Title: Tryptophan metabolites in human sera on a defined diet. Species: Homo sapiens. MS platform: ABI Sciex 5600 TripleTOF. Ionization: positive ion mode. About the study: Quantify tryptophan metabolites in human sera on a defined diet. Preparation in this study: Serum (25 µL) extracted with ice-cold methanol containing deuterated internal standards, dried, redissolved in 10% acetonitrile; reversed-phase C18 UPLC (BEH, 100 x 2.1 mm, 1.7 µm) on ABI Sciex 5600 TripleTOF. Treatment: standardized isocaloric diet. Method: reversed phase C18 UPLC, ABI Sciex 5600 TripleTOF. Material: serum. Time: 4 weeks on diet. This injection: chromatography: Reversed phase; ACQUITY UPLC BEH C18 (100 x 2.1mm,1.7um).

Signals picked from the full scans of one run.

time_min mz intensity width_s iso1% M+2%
7.13 235.019 4.2e2 14 - -
7.13 153.142 1.4e2 41 - -
7.13 61.011 1.3e2 55 - -
7.13 113.045 8.8e1 60 - -
7.13 109.077 8.2e1 21 - -
7.13 98.068 6.7e1 48 - -
7.13 75.950 4.8e1 23 - -
7.13 70.070 4.7e1 23 - -
7.17 213.135 3.0e2 28 - -
7.17 221.985 2.1e2 11 - -
7.17 110.970 2.0e2 39 - -
7.17 195.141 2.0e2 9 - -
7.17 257.167 2.0e2 21 - -
7.17 225.984 1.8e2 32 - -
7.17 227.154 1.4e2 28 - -
7.17 193.939 1.3e2 9 - -
7.17 136.125 1.2e2 108 - -
7.17 184.117 1.1e2 30 - -
7.17 102.963 1.1e2 37 - -
7.17 150.141 1.0e2 71 - -
7.17 191.049 9.4e1 21 - -
7.17 113.117 8.6e1 53 - -
7.17 161.112 8.6e1 25 - -
7.17 191.125 7.5e1 28 - -
7.21 128.082 9.5e1 99 - -
7.21 103.965 7.7e1 23 - -
7.21 74.065 6.5e1 67 - -
7.25 239.117 4.7e2 39 - -
7.25 141.972 4.5e2 18 - -
7.25 72.942 3.5e2 32 - -
7.25 241.280 3.3e2 34 - -
7.25 193.142 3.3e2 28 - -
7.25 141.083 2.1e2 18 - -
7.25 154.984 1.9e2 14 - -
7.25 327.218 1.8e2 16 - -
7.25 305.191 1.8e2 23 - -
7.25 155.099 1.7e2 11 - -
7.25 87.949 1.4e2 48 - -
7.25 102.099 1.3e2 48 - -
7.25 144.079 1.2e2 57 - -
7.25 135.057 1.2e2 23 - -
7.25 160.977 9.6e1 23 - -
7.25 100.120 5.1e1 34 - -
7.28 144.998 5.5e1 14 - -
7.32 195.933 5.3e2 55 - -
7.32 217.129 4.6e2 71 - -
7.32 190.953 2.4e2 39 - -
7.32 163.092 1.7e2 18 - -
7.32 270.311 1.6e2 23 - -
7.32 200.118 1.2e2 14 - -
7.32 138.992 1.1e2 25 - -
7.32 217.883 1.1e2 18 - -
7.32 265.172 1.1e2 16 - -
7.32 303.920 1.0e2 30 - -
7.32 158.134 9.5e1 14 - -
7.32 181.140 6.9e1 12 - -
7.36 269.166 5.0e2 23 - -
7.36 295.246 1.3e2 18 - -
7.36 275.920 1.2e2 18 - -
7.36 209.138 1.2e2 18 - -
7.40 109.110 4.9e2 9 - -
7.40 272.066 2.5e2 12 - -
7.40 85.001 1.6e2 14 - -
7.44 318.113 7.4e2 9 - -
7.44 233.102 6.3e2 9 - -
7.44 111.090 5.5e2 14 - -
7.44 155.122 4.4e2 9 - -
7.44 139.089 3.5e2 9 - -
7.44 230.126 2.9e2 18 - -
7.44 95.093 2.7e2 9 - -
7.44 79.060 2.4e2 7 - -
7.44 141.104 2.3e2 9 - -
7.44 93.077 2.2e2 9 - -
7.44 393.346 1.1e2 18 - -
7.44 251.114 7.4e1 16 - -
7.44 177.073 6.9e1 21 - -
7.48 435.309 5.7e2 14 - -
7.48 157.137 1.2e2 21 - -
7.48 202.131 9.0e1 21 - -
7.51 179.125 4.3e2 11 - -
7.51 413.321 2.6e2 14 - -
7.51 151.126 1.6e2 37 - -
7.51 351.345 8.7e1 28 - -
7.59 301.153 6.3e2 9 - -
7.59 265.133 4.4e2 14 - -
7.59 368.283 1.9e2 18 - -
7.59 133.113 9.7e1 44 - -
7.63 169.139 5.5e2 9 - -
7.63 123.127 8.1e1 14 - -
7.67 95.093 7.1e2 9 - -
7.67 141.104 6.3e2 12 - -
7.67 269.166 5.3e2 9 - -
7.67 81.076 2.8e2 9 - -
7.67 257.165 2.7e2 25 26 -
7.67 147.129 1.2e2 25 - -
7.71 109.110 6.6e2 12 - -
7.71 155.122 4.0e2 12 - -
7.71 305.193 1.3e2 21 - -
7.71 193.104 9.9e1 34 - -
7.71 188.076 7.0e1 28 - -
7.71 160.113 6.6e1 14 - -
7.74 205.082 1.9e2 11 - -
7.74 155.099 6.9e1 21 - -
7.78 361.263 7.1e2 21 32 -
7.78 185.134 3.6e2 23 - -
7.78 474.383 3.2e2 11 - -
7.78 223.156 3.2e2 11 - -
7.78 263.155 3.1e2 14 - -
7.78 236.965 2.7e2 69 - -
7.78 127.051 2.3e2 21 - -
7.78 199.114 2.2e2 12 - -
7.78 225.134 1.9e2 9 - -
7.78 122.975 1.8e2 44 - -
7.78 302.178 1.8e2 41 - -
7.78 392.334 1.7e2 60 - -
7.78 142.979 1.6e2 37 - -
7.78 258.916 1.5e2 23 - -
7.78 359.251 1.5e2 16 - -
7.78 159.980 1.5e2 21 - -
7.78 171.098 1.1e2 34 - -
7.78 237.172 9.8e1 14 - -
7.78 215.995 9.8e1 9 - -
7.78 225.983 9.6e1 44 - -
7.78 86.066 9.1e1 21 - -
7.78 296.192 9.0e1 28 - -
7.78 104.079 8.9e1 23 - -
7.78 245.106 8.6e1 28 - -
7.78 100.940 8.4e1 25 - -
7.78 295.150 7.0e1 23 - -
7.82 322.260 5.3e2 18 - -
7.82 239.153 2.9e2 9 - -
7.82 177.106 1.5e2 39 - -
7.82 201.133 8.1e1 25 - -
7.82 143.121 6.9e1 21 - -
7.86 271.185 4.5e2 9 - -
7.86 339.279 3.1e2 23 - -
7.86 253.171 3.0e2 11 - -
7.86 235.120 2.3e2 11 - -
7.86 279.152 2.1e2 21 - -
7.86 371.146 1.5e2 46 - -
7.86 87.949 1.3e2 44 - -
7.86 241.133 1.2e2 51 - -
7.86 275.194 1.1e2 14 - -
7.86 213.172 1.0e2 23 - -
7.86 119.967 1.0e2 14 - -
7.86 161.110 8.6e1 23 - -
7.86 98.069 7.0e1 34 - -
7.86 112.085 6.9e1 16 - -
7.86 132.976 6.4e1 23 - -
7.90 311.183 7.2e2 16 - -
7.90 121.112 5.6e2 9 - -
7.90 313.182 4.1e2 23 - -
7.90 327.182 3.0e2 18 - -
7.90 120.092 2.2e2 16 - -
7.90 355.153 1.7e2 16 - -
7.90 366.271 1.6e2 14 - -
7.90 358.244 1.5e2 9 - -
7.90 97.072 1.3e2 21 - -
7.90 368.286 1.2e2 18 - -
7.90 239.263 1.2e2 14 - -
7.90 172.150 8.7e1 51 - -
7.90 83.056 8.0e1 18 - -
7.90 153.071 7.6e1 14 - -
7.94 353.359 4.6e2 11 - -
7.94 369.396 3.3e2 18 - -
7.94 234.009 3.2e2 18 - -
7.94 130.062 3.1e2 30 - -
7.94 251.153 3.0e2 18 - -
7.94 171.118 2.9e2 25 - -
7.94 135.957 2.6e2 16 - -
7.94 117.970 2.3e2 23 - -
7.94 158.016 2.0e2 23 - -
7.94 270.309 1.9e2 28 - -
7.94 309.168 1.8e2 18 - -
7.94 98.992 1.6e2 34 - -
7.94 177.074 1.6e2 18 - -
7.94 337.204 1.6e2 23 - -
7.94 144.115 1.5e2 23 - -
7.94 101.972 1.4e2 25 - -
7.94 125.976 1.3e2 55 - -
7.94 372.144 1.3e2 18 - -
7.94 102.962 1.2e2 14 - -
7.94 132.017 9.7e1 16 - -
7.94 145.063 9.6e1 48 - -
7.94 86.103 6.3e1 53 - -
7.97 229.166 2.8e2 12 - -
7.97 234.117 2.1e2 57 - -
7.97 167.123 1.1e2 30 - -
7.97 110.018 7.2e1 32 - -
7.97 138.000 6.3e1 28 - -
8.01 239.113 7.0e2 18 - -
8.01 115.974 6.2e2 30 - -
8.01 181.105 4.5e2 14 - -
8.01 114.981 3.8e2 23 - -
8.01 383.312 3.7e2 14 - -
8.01 97.962 3.3e2 14 - -
8.01 269.166 3.1e2 18 - -
8.01 131.963 2.6e2 18 - -
8.01 137.109 2.4e2 11 - -
8.01 237.139 2.3e2 21 - -
